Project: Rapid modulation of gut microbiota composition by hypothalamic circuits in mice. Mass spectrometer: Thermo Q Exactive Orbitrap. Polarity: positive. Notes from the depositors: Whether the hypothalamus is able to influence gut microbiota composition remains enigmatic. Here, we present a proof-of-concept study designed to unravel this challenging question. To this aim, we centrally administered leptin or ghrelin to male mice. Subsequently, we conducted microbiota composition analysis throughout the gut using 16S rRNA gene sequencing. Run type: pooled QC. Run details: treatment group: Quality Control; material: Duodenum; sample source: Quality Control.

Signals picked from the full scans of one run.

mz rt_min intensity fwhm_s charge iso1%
200.997 18.84 3.0e4 154 - -
200.139 18.84 2.9e4 26 - -
282.119 18.84 2.9e4 48 - -
438.321 18.84 2.8e4 42 - -
294.227 18.84 2.8e4 38 - -
144.982 18.89 1.2e6 48 - -
526.361 18.89 5.4e4 16 - -
167.922 18.89 3.5e4 100 - -
80.033 18.89 2.6e4 26 - -
234.145 18.95 4.7e5 13 - -
130.134 18.95 1.3e5 13 - -
256.126 18.95 1.1e5 13 - -
195.006 18.95 3.4e4 22 - -
124.039 18.95 3.2e4 93 - -
132.107 18.95 2.9e4 22 - -
353.268 18.95 2.8e4 80 - -
355.284 18.95 2.8e4 26 - -
393.297 18.95 2.5e4 48 - -
170.129 19.00 2.6e4 19 - -
243.942 19.05 3.1e4 87 - -
227.916 19.05 2.5e4 90 - -
222.112 19.05 2.5e4 39 - -
130.159 19.11 8.7e5 103 - -
156.150 19.11 9.8e4 16 - -
144.982 19.16 1.2e6 19 - -
82.945 19.16 3.8e4 199 - -
223.962 19.16 3.6e4 109 - -
173.043 19.16 3.4e4 32 - -
217.105 19.16 3.4e4 93 - -
156.113 19.16 3.3e4 109 - -
211.108 19.16 2.6e4 26 - -
109.076 19.21 7.8e4 19 - -
105.954 19.21 2.4e4 58 - -
395.716 19.32 3.9e4 16 - -
147.984 19.32 2.4e4 67 - -
96.044 19.37 1.3e5 694 - -
110.060 19.37 1.2e5 135 - -
144.150 19.37 7.7e4 13 - -
114.074 19.37 4.0e4 96 - -
190.979 19.37 3.6e4 19 - -
230.211 19.37 3.5e4 569 - -
145.097 19.37 3.0e4 103 - -
141.983 19.37 2.7e4 42 - -
212.139 19.37 2.6e4 23 - -
355.284 19.37 2.5e4 51 - -
658.539 19.37 2.5e4 19 - -
171.149 19.43 4.0e5 809 1 11
83.040 19.43 1.3e5 61 - -
114.100 19.43 6.2e4 39 - -
143.154 19.43 4.8e4 13 - -
181.014 19.43 3.8e4 145 - -
117.139 19.43 3.7e4 19 - -
506.493 19.43 3.2e4 93 - -
355.340 19.43 3.1e4 32 - -
374.326 19.43 3.0e4 39 - -
126.128 19.43 2.9e4 183 - -
125.986 19.43 2.7e4 19 - -
158.922 19.43 2.6e4 55 - -
234.956 19.43 2.5e4 26 - -
163.133 19.43 2.5e4 29 - -
326.305 19.43 2.4e4 29 - -
150.058 19.48 9.2e5 61 - -
192.077 19.48 3.4e4 48 - -
199.917 19.54 3.1e4 109 - -
142.948 19.59 1.1e5 199 - -
208.918 19.59 7.4e4 103 - -
161.165 19.59 5.5e4 16 - -
227.926 19.59 5.0e4 77 - -
115.073 19.59 3.3e4 42 - -
182.139 19.59 3.2e4 22 - -
130.159 19.64 9.1e5 187 - -
141.113 19.64 5.3e5 64 - -
114.062 19.64 2.3e5 74 - -
123.941 19.64 2.3e5 119 - -
192.944 19.64 2.2e5 100 - -
165.925 19.64 9.6e4 116 - -
158.964 19.64 8.1e4 199 - -
277.922 19.64 5.1e4 61 - -
230.915 19.64 3.7e4 93 - -
173.129 19.64 3.5e4 55 - -
282.119 19.64 3.1e4 122 - -
132.097 19.64 2.9e4 45 - -
217.105 19.64 2.9e4 154 - -
293.896 19.64 2.6e4 64 - -
132.003 19.64 2.5e4 42 - -
239.149 19.64 2.4e4 112 - -
148.993 19.70 4.0e5 138 - -
250.903 19.70 5.0e4 58 - -
240.944 19.70 3.8e4 132 - -
218.981 19.70 2.9e4 42 - -
158.092 19.70 2.9e4 71 - -
114.063 19.75 2.1e5 48 - -
96.922 19.75 3.1e4 93 - -
131.129 19.80 9.5e5 16 - -
164.921 19.80 4.1e4 180 - -
181.899 19.80 3.0e4 90 - -
267.963 19.80 2.6e4 35 - -
79.043 19.80 2.5e4 100 - -
76.039 19.91 1.0e6 132 - -
83.041 19.96 1.1e5 35 - -
113.084 20.02 7.0e4 16 - -
134.070 20.02 4.6e4 35 - -
188.176 20.07 6.6e5 19 1 9
136.087 20.07 4.9e4 22 - -
103.123 20.12 1.1e5 19 - -
212.103 20.12 3.5e4 331 - -
115.073 20.12 3.5e4 61 - -
142.050 20.12 2.7e4 38 - -
172.108 20.18 2.9e4 148 - -
424.305 20.18 2.7e4 71 - -
663.574 20.18 2.6e4 74 - -
150.058 20.23 1.1e6 35 - -
88.076 20.23 9.5e5 681 - -
79.990 20.23 5.8e5 135 - -
118.066 20.23 3.4e5 13 - -
189.123 20.23 2.2e5 19 - -
160.076 20.23 2.1e5 29 - -
203.139 20.23 2.0e5 16 - -
168.123 20.23 1.6e5 591 - -
634.540 20.23 1.4e5 463 - -
152.071 20.23 1.3e5 350 - -
215.139 20.23 1.3e5 19 - -
111.044 20.23 1.2e5 13 - -
201.123 20.23 1.1e5 67 - -
229.155 20.23 9.4e4 29 - -
269.107 20.23 8.7e4 421 - -
169.097 20.23 8.5e4 154 - -
638.572 20.23 8.3e4 264 - -
125.107 20.23 7.9e4 928 - -
149.074 20.23 7.5e4 26 - -
126.091 20.23 7.4e4 32 - -
114.034 20.23 7.3e4 26 - -
222.149 20.23 6.8e4 42 - -
210.112 20.23 6.1e4 32 - -
213.123 20.23 6.1e4 29 - -
152.059 20.23 6.1e4 83 - -
185.092 20.23 5.9e4 29 - -
199.108 20.23 5.6e4 35 - -
159.113 20.23 5.6e4 19 - -
180.087 20.23 5.6e4 151 - -
292.227 20.23 5.2e4 29 - -
122.070 20.23 4.8e4 19 - -
179.118 20.23 4.7e4 26 - -
112.039 20.23 4.6e4 87 - -
636.555 20.23 4.6e4 119 - -
227.139 20.23 4.5e4 55 - -
121.084 20.23 4.2e4 96 - -
295.227 20.23 4.2e4 180 - -
182.118 20.23 4.2e4 26 - -
172.097 20.23 4.1e4 67 - -
168.065 20.23 4.1e4 106 - -
211.108 20.23 4.1e4 61 - -
298.274 20.23 4.1e4 84 - -
192.077 20.23 4.0e4 32 - -
174.112 20.23 3.9e4 170 - -
140.107 20.23 3.8e4 270 - -
190.107 20.23 3.8e4 363 - -
658.539 20.23 3.7e4 80 - -
114.128 20.23 3.7e4 29 - -
202.180 20.23 3.7e4 67 - -
129.105 20.23 3.6e4 51 - -
164.107 20.23 3.6e4 710 - -
186.087 20.23 3.5e4 351 - -
214.119 20.23 3.4e4 84 - -
155.974 20.23 3.3e4 360 - -
400.321 20.23 3.3e4 170 - -
224.128 20.23 3.3e4 26 - -
369.263 20.23 3.2e4 470 - -
107.060 20.23 3.2e4 148 - -
169.134 20.23 3.1e4 48 - -
138.043 20.23 2.9e4 142 - -
132.097 20.23 2.9e4 22 - -
188.092 20.23 2.9e4 42 - -
195.006 20.23 2.9e4 77 - -
174.953 20.23 2.8e4 96 - -
202.144 20.23 2.8e4 51 - -
183.088 20.23 2.7e4 119 - -
174.149 20.23 2.6e4 13 - -
216.196 20.23 2.5e4 80 - -
159.124 20.23 2.5e4 74 - -
146.060 20.23 2.4e4 29 - -
110.060 20.28 1.2e5 113 - -
196.004 20.28 4.2e4 29 - -
353.268 20.28 3.2e4 106 - -
188.128 20.28 2.9e4 267 - -
157.134 20.28 2.8e4 58 - -
181.988 20.34 1.6e5 29 - -
159.149 20.39 1.3e5 19 - -
204.123 20.39 2.6e4 26 - -
302.914 20.39 2.5e4 45 - -
140.002 20.44 6.4e4 45 - -
200.023 20.44 4.2e4 48 - -
174.160 20.44 3.1e4 16 - -
323.931 20.44 2.4e4 19 - -
181.028 20.50 6.4e5 42 1 10
208.039 20.50 4.4e5 42 1 9
125.986 20.50 2.5e5 39 - -
227.034 20.50 1.5e5 35 - -
122.547 20.50 1.0e5 42 - -
186.019 20.50 1.0e5 48 - -
